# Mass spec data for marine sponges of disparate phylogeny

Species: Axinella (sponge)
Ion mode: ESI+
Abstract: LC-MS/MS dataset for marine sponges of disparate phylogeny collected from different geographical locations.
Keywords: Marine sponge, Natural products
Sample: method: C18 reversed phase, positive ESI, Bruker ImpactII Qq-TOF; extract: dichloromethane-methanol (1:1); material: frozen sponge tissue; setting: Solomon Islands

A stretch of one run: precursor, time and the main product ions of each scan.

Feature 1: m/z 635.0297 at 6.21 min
strong (>30%): 215.0919 257.1136 635.0271
medium (5-30%): 445.0707 447.0694 633.0285 203.0917 198.0649 122.0712 216.0946 232.1177 172.0858 189.1125 240.0869 274.1399 245.1134 173.0703 310.0289 187.0966 258.1156 403.0497 312.0262 448.0723 446.0733 405.0476 186.0654 189.0765 228.0864

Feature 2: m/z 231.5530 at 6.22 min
strong (>30%): 223.1924 209.1947 96.0805

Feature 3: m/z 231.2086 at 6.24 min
strong (>30%): 231.2082
medium (5-30%): 223.1922 210.1852 96.0806 209.1962
weak (<5%): 208.2048 224.1996

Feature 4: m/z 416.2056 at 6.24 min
strong (>30%): 120.0803
medium (5-30%): 212.1022 121.0837 167.1282 171.9385 309.1552 173.9366
weak (<5%): 102.0543 72.0813 251.8474 278.1484 70.0653 103.0547 84.0446 253.8458 342.6707

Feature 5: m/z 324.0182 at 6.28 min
strong (>30%): 171.9390 173.9368
medium (5-30%): 242.0911 143.9439 257.1139 145.9417 227.1035 254.1141 271.1412
weak (<5%): 172.9431 237.0880 286.1418 224.0411 223.0404 230.0474 174.9399 188.9651 162.1021 231.0459 190.9631 274.1404

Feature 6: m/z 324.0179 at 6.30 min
strong (>30%): 171.9387 173.9366
medium (5-30%): 242.0907 257.1142 254.1140 143.9439 227.1037 145.9419 271.1412 237.0877 286.1402 172.9417
weak (<5%): 174.9397 224.0384 223.0395 214.0964 274.1397 258.1135

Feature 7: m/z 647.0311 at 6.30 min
strong (>30%): 647.0298 271.1408 254.1141 645.0304 257.1140 227.1036
medium (5-30%): 442.0732 444.0713 286.1408 237.0883 425.0458 427.0451 297.1201 272.1434 255.1173 242.0906 239.1029 445.0743 280.0935 258.1149 269.1147 457.0721
weak (<5%): 615.0045 256.1301 396.0200 459.0709 443.0740 398.0187

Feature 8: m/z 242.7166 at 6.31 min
strong (>30%): 240.1956 194.1900 222.1845 208.1875
medium (5-30%): 241.1989 231.1912 195.1931 96.0808 232.1943 222.2119
weak (<5%): 209.1916

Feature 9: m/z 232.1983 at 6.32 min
strong (>30%): 232.1981 223.1927
medium (5-30%): 209.1954 96.0810 210.1853
weak (<5%): 230.1998 208.2064 194.1905 195.1801 224.1982 196.1697 206.1900 95.0858 84.0809 81.0702

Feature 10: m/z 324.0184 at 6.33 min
strong (>30%): 171.9390 173.9370
medium (5-30%): 242.0907 257.1146 145.9419 271.1408 143.9441 227.1037 254.1147 223.0400 286.1407 172.9427 237.0885 174.9401
weak (<5%): 224.0397 243.0943 274.1405 258.1148 214.0954

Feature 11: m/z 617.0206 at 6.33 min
strong (>30%): 239.1038 617.0197 256.1302
medium (5-30%): 227.1035 615.0217 429.0609 427.0630 240.1061 282.1092 273.1572 244.1306 430.0635 257.1331
weak (<5%): 446.0875 444.0881 299.1362 415.0620 417.0598 242.1038 222.0768

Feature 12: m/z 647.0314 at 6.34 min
strong (>30%): 647.0311 271.1414 254.1152 645.0320 227.1038 257.1148
medium (5-30%): 444.0721 442.0742 297.1199 237.0892 425.0467 427.0462 272.1439 286.1414 239.1042 255.1171 242.0920 280.0944 445.0719 246.0987 443.0765 256.1292 244.1299 258.1164
weak (<5%): 269.1142 474.0999 615.0060 396.0193

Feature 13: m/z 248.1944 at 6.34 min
strong (>30%): 248.1936
medium (5-30%): 239.1884 246.2142 246.0983 225.1912 96.0805 194.1897

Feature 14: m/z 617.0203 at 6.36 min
strong (>30%): 239.1044 617.0213 256.1313
medium (5-30%): 615.0233 227.1046 429.0629 427.0649 240.1066 282.1112 244.1308 273.1572 430.0636 257.1331 446.0908 444.0904
weak (<5%): 415.0625 242.1048 417.0623 122.0712 228.1071 222.0780

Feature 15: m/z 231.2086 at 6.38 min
strong (>30%): 231.2087
medium (5-30%): 223.1931 96.0810
weak (<5%): 109.1013 224.1998 210.1847 209.1964 208.2059 127.1124 222.1857 222.2215

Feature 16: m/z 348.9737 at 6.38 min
strong (>30%): 173.9374 171.9392 251.8476 256.1310
medium (5-30%): 239.1045 241.1196 249.8499 253.8459 121.0636 229.1194 215.1043 258.1465 227.1035 143.9444 199.0978 145.9421 188.9661 190.9639 217.1191 174.9402 122.0717 146.0719 172.9430 273.1571 223.8534 203.1051 115.0638 243.1352

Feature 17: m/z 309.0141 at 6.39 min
strong (>30%): 171.9393 173.9372 227.1041
medium (5-30%): 256.1312 143.9442 145.9424 239.1044 228.1078 172.9427 148.0870 229.1195 200.0934 222.0777
weak (<5%): 174.9396 241.1190 122.0717 244.1307 190.9640 188.9659 215.1039

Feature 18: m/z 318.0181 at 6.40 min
strong (>30%): 171.9394 173.9372
medium (5-30%): 257.1153 143.9445 215.0928 188.9655 145.9428 122.0714 128.0706 190.9636 274.1423 137.0821 255.0996
weak (<5%): 170.0703 172.9428

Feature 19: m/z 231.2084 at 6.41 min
strong (>30%): 231.2083
medium (5-30%): 223.1924
weak (<5%): 109.1006 209.1959

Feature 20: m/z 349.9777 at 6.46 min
strong (>30%): 173.9366 171.9390 251.8474
medium (5-30%): 239.1041 253.8451 249.8497 256.1298 241.1186 215.1035 148.0862 121.0629 258.1449 143.9437 227.1028 229.1189 145.9418 172.9413 190.9629 122.0714 199.0968 203.1030 134.0711
weak (<5%): 189.1126 257.1326 201.1124 223.8523 188.9653 160.0852

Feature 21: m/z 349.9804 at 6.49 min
strong (>30%): 173.9367 171.9388 251.8474
medium (5-30%): 249.8492 253.8457 148.0865 239.1038 256.1297 241.1186 215.1040 143.9435 122.0713 145.9415 231.1342 277.1881 258.1453 229.1182 260.1616 303.1668 223.8517 121.0626 243.1343 227.1025 188.9657 189.1131 172.9411
weak (<5%): 96.0547 199.0966

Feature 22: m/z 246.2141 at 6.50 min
strong (>30%): 246.2136 237.2077
medium (5-30%): 223.2107 244.2157 208.2054 96.0812

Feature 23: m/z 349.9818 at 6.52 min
strong (>30%): 173.9368 171.9390 251.8475
medium (5-30%): 253.8456 249.8496 148.0872 256.1307 239.1033 143.9442 241.1191 215.1047 231.1344 303.1672 277.1887 260.1613 145.9422 229.1194 121.0630 122.0705 189.1127 172.9426 134.0705 223.8522 201.1142 188.9659
weak (<5%): 174.9406 203.1032

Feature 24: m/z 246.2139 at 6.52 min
strong (>30%): 246.2135
medium (5-30%): 237.2085 223.2114 244.2161 96.0804

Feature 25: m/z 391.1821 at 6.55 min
strong (>30%): 177.0881 283.1514 207.0990
medium (5-30%): 391.1820 251.8478 359.2043 122.0713 253.8454 284.1537 178.0903 173.9370 171.9392
weak (<5%): 229.1189 249.8506 241.1188 208.1011 360.2064

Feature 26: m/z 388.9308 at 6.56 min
strong (>30%): 177.0882 283.1514 207.0988
medium (5-30%): 251.8482 359.2042 122.0716 173.9374 249.8495 253.8459 171.9389 229.1189 241.1204 254.9978 284.1542
weak (<5%): 217.1197 253.1396 121.0634 115.0637 178.0911 255.9963

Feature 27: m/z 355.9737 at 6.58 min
strong (>30%): 171.9388 173.9368 251.8473 215.0927 249.8490 257.1144
medium (5-30%): 253.8453 189.1133 274.1409 177.0878 129.0611 207.0982 188.9652 203.0924 172.0858 198.0666 245.1143 190.9636 223.8530 143.9440 283.1511 173.0709 268.8747 186.0651 172.9415 223.0397 187.0985 145.9425

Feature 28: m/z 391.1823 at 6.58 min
strong (>30%): 177.0878 283.1508 207.0987
medium (5-30%): 359.2035 391.1815 178.0903 284.1541 251.8477 122.0710
weak (<5%): 208.1016 253.8458 253.1406

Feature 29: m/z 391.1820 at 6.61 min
strong (>30%): 177.0878 283.1510 207.0984
medium (5-30%): 391.1812 359.2038 284.1539 178.0901
weak (<5%): 251.8473 122.0713 208.1010 253.1402

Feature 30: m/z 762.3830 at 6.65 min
strong (>30%): 743.4092 391.1813 391.6829 744.4126 762.3820
medium (5-30%): 630.3250 359.1718 446.2050 392.1851 631.3296 613.3040 745.4144 559.2889 217.1336 245.1269 386.2035 541.2760 602.3297
weak (<5%): 612.3145 531.2930

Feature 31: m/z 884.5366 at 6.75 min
strong (>30%): 884.5368
medium (5-30%): 449.2882
weak (<5%): 513.7572 840.5119 514.2595

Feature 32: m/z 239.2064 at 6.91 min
strong (>30%): 239.2061 230.2009
medium (5-30%): 216.2038

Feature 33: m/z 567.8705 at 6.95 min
strong (>30%): 369.3254
medium (5-30%): 370.3298 192.1741 173.9359 171.9390 160.0851 410.6693
weak (<5%): 360.1550 404.9325 251.8473

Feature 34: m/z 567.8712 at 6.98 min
strong (>30%): 369.3263
medium (5-30%): 370.3295 192.1746 171.9388 173.9369
weak (<5%): 371.3322 410.6695 160.0857

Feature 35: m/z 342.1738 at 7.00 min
strong (>30%): 342.1729 204.0320
medium (5-30%): 176.0372 340.2009 171.9394 173.9371
weak (<5%): 122.0593

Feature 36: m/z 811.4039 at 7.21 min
strong (>30%): 415.6909 792.4301 416.1929 793.4310 811.4037 679.3459
medium (5-30%): 408.1913 680.3484 794.4351 245.1283

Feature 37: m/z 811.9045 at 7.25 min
strong (>30%): 415.6919 792.4283 793.4301 416.1946 811.9041 679.3445

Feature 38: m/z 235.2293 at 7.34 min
strong (>30%): 235.2289
weak (<5%): 214.2049 96.0811 95.0856 81.0700 207.1973 93.0699 91.0542 110.0964 107.0852 79.0542 109.1009 69.0702 83.0862 192.1739 206.1905 213.1969 82.0659 121.1013

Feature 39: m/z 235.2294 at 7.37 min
strong (>30%): 235.2291
weak (<5%): 214.2056 207.1983 96.0810 95.0857 93.0702 79.0544 81.0703 122.0962 206.1904 107.0857

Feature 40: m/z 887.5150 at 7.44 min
strong (>30%): 887.5153
medium (5-30%): 463.3050
weak (<5%): 211.1442 245.1302 859.5221 455.2661 724.4492 342.1828 183.1502

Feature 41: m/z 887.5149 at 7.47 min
strong (>30%): 887.5125
medium (5-30%): 463.3035 211.1437
weak (<5%): 245.1273

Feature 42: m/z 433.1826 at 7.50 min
strong (>30%): 433.1810 130.0646
medium (5-30%): 171.9382 173.9361

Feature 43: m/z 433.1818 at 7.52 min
strong (>30%): 433.1809 130.0651
medium (5-30%): 368.6525 426.1850
weak (<5%): 173.9366 131.0689

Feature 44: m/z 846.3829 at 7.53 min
strong (>30%): 433.1818 846.3824 827.4074 433.6828 828.4106
medium (5-30%): 641.3295 434.1864 799.4120 829.4144

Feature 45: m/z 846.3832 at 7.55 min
strong (>30%): 433.1816 846.3826 827.4083 433.6834 828.4131
medium (5-30%): 641.3291 434.1855 799.4125 528.2440 829.4130

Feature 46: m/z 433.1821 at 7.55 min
strong (>30%): 433.1814 130.0648
medium (5-30%): 131.0678 368.6522
weak (<5%): 426.1858

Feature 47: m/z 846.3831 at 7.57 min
strong (>30%): 433.1823 846.3836 827.4085 433.6833 828.4118
medium (5-30%): 434.1839 641.3298 799.4153

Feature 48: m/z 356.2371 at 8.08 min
strong (>30%): 152.0483
medium (5-30%): 87.0794 356.2363 86.0717 135.0221

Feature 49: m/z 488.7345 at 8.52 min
strong (>30%): 488.7334 466.7209
medium (5-30%): 467.2228 130.0654 452.7240 467.7243
weak (<5%): 453.2251 173.9370

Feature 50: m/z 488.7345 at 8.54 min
strong (>30%): 488.7337 466.7206
medium (5-30%): 467.2220 130.0651 452.7236 467.7238
weak (<5%): 424.2120 453.2254 403.1903 402.1911 479.7318 424.7135 468.7216

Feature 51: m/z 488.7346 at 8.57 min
strong (>30%): 488.7346 466.7218
medium (5-30%): 467.2241 130.0647 467.7235 452.7235
weak (<5%): 424.2138 453.2274 479.7292 402.1920
